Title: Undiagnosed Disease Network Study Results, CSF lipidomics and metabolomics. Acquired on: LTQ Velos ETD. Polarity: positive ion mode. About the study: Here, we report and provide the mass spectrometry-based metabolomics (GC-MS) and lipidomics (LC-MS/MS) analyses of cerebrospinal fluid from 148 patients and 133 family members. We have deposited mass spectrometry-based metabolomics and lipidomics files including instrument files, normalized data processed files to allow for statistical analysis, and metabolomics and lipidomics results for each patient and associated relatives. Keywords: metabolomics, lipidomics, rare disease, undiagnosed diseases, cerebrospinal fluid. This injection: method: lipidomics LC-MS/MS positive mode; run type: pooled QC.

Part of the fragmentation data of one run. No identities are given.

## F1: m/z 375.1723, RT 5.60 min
strong (>30%): 319.1102 375.1734 263.0475

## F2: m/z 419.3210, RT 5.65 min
strong (>30%): 192.0961 191.0900 209.1227 163.1171
medium (5-30%): 162.1109 373.3161 190.0838
weak (<5%): 133.0844 372.3103 208.1163 134.0906 149.0795 150.0854 191.1112 190.1058 136.1065 95.0854

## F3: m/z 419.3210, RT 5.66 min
strong (>30%): 209.0857
medium (5-30%): 401.2986 400.3446 191.1058 192.0830 208.1278 373.3034 372.3166 163.1720
weak (<5%): 162.1267 190.0865 399.3918

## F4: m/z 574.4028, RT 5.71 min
strong (>30%): 133.0863 177.1125
medium (5-30%): 102.0676 124.0809 221.1389 155.0992 146.0942
weak (<5%): 131.0704 168.1078 175.0966 117.0908 375.1522 199.1248 134.0898 113.0603 136.9258 263.0320 375.6640 462.1316 416.7348 122.9098 418.1394 428.9404 156.9672 555.0225 232.1328 426.8281 105.0458 420.2870 381.9572 420.3275

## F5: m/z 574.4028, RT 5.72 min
strong (>30%): 524.7178 520.5625
medium (5-30%): 556.4600 381.3096 566.0177 548.1782 366.6748 557.4121 351.8884 559.3773 433.6886 396.0543 221.1542 422.8047 229.7384
weak (<5%): 425.2871 455.6736 439.9353 507.6018 466.7314 337.2420 570.1362 410.3407 519.9508 199.2090 243.1148 574.3993 295.6928 320.7135 503.4799 265.1753 555.3749 477.6750 177.1586 350.0044 133.0511

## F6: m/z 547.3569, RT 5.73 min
strong (>30%): 538.2197
medium (5-30%): 538.9163 475.1564 529.3763 487.2337 530.3455
weak (<5%): 497.5538 475.8515 488.3550 503.2670 353.0363 441.1034

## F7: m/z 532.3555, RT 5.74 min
strong (>30%): 375.1730 431.2355
medium (5-30%): 487.2986 319.1099

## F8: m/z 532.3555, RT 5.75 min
strong (>30%): 487.2794
medium (5-30%): 431.2491
weak (<5%): 515.3598 487.9409 375.2233

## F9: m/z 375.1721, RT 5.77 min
strong (>30%): 319.1101 375.1732 263.0475

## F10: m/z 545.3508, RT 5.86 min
strong (>30%): 527.3374 489.3194 483.2310 459.3135 495.1646 267.1868 353.0137 528.4941 312.2862 415.3731 229.9331
medium (5-30%): 509.7374 317.3336 508.9437 315.9040 513.0919 450.3519 179.0664 464.5267 371.2679 436.3826 394.4744 536.5355 487.5622 425.1479 485.2844 385.0991 501.3507 347.7099 213.2370 333.3373 491.8980 143.1374 529.3077 355.0669 331.2424

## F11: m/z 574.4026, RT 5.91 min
strong (>30%): 524.6880 466.5667 487.3620 557.4087 556.5405 481.6953 488.3498 539.2335
medium (5-30%): 236.8333 497.3588 378.6794 548.4590 480.7609 367.1342 467.2906 503.3373 555.8798 468.1409 525.4551 528.5472 569.4313 269.2078 222.0166 221.2792 529.5822 341.3853 351.3920 501.4435 439.9469 516.3090 396.1500 499.3583 559.6116 123.0734 520.6171 253.2025

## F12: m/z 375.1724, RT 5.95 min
strong (>30%): 319.1103 263.0475 375.1735
